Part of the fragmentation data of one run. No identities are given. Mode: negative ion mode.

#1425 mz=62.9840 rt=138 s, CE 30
<m_z>62.9841 62.9910</m_z>
<abundance>100 31</abundance>

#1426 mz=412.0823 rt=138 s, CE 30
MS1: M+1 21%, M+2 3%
<m_z>61.9870 187.0329</m_z>
<abundance>100 12</abundance>

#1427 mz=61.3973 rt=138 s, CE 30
<m_z>61.3971 61.5810 61.7255 61.8530</m_z>
<abundance>100 74 33 73</abundance>

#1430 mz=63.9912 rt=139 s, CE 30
<m_z>63.9913</m_z>
<abundance>100</abundance>

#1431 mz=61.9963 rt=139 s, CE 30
<m_z>61.9870</m_z>
<abundance>100</abundance>

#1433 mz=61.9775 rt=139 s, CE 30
<m_z>61.9870</m_z>
<abundance>100</abundance>

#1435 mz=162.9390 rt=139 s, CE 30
<m_z>61.9870 116.9197</m_z>
<abundance>100 20</abundance>

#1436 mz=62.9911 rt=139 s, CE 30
<m_z>62.9841 62.9908</m_z>
<abundance>100 31</abundance>

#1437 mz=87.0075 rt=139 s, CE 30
<m_z>56.3206 59.0126 72.9920 85.1444 87.0075</m_z>
<abundance>2 4 12 2 100</abundance>

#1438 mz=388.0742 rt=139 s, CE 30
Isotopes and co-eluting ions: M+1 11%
<m_z>61.9870</m_z>
<abundance>100</abundance>

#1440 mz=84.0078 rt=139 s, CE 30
<m_z>84.0080</m_z>
<abundance>100</abundance>

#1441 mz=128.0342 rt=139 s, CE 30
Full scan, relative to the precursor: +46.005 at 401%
<m_z>55.1306 61.2831 62.8538 63.2647 128.0342</m_z>
<abundance>2 3 2 3 100</abundance>

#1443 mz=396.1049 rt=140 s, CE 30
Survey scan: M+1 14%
<m_z>61.9870</m_z>
<abundance>100</abundance>

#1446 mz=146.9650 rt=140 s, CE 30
<m_z>61.9870 87.0075</m_z>
<abundance>100 20</abundance>

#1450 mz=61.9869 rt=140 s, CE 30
<m_z>61.9870</m_z>
<abundance>100</abundance>

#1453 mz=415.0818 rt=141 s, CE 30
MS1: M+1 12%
<m_z>61.9870</m_z>
<abundance>100</abundance>

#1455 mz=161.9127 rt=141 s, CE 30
<m_z>61.9870 115.9196 161.9128</m_z>
<abundance>14 100 30</abundance>

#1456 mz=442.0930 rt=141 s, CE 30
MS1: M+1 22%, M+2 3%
<m_z>61.9870 217.0438</m_z>
<abundance>100 13</abundance>

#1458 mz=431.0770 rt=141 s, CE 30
<m_z>61.9870</m_z>
<abundance>100</abundance>

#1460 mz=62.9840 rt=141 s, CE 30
<m_z>62.9841 62.9909</m_z>
<abundance>100 30</abundance>

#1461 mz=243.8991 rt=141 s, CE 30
<m_z>61.9870 197.9060 243.8994</m_z>
<abundance>100 44 43</abundance>

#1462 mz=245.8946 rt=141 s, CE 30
<m_z>61.9870 199.9012 245.8948</m_z>
<abundance>100 41 46</abundance>

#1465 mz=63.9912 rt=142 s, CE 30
<m_z>63.9913</m_z>
<abundance>100</abundance>

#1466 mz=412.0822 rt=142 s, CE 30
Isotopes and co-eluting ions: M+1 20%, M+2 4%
<m_z>61.9870 160.0218 187.0329</m_z>
<abundance>100 4 20</abundance>

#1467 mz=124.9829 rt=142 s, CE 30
<m_z>55.9727 61.9872 85.9585</m_z>
<abundance>40 100 35</abundance>

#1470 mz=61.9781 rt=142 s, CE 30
<m_z>61.9870</m_z>
<abundance>100</abundance>

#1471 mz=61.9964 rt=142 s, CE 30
<m_z>61.9870</m_z>
<abundance>100</abundance>

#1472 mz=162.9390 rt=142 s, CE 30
<m_z>61.9870 116.9197</m_z>
<abundance>100 21</abundance>

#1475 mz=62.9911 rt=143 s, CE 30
<m_z>62.9841 62.9909</m_z>
<abundance>100 30</abundance>

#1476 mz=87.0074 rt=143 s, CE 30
<m_z>57.4602 63.5853 72.4109 72.9917 76.7528 87.0075</m_z>
<abundance>5 5 5 8 5 100</abundance>

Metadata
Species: Arabidopsis thaliana
Acquired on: Thermo Q Exactive HF hybrid Orbitrap
Preparation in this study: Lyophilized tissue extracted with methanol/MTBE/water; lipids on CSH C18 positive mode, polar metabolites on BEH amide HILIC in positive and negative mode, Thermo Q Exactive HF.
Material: plant tissue
Method: HILIC amide, negative mode
Dataset: Arabidopsis Nit1 knockout metabolomics
Accession: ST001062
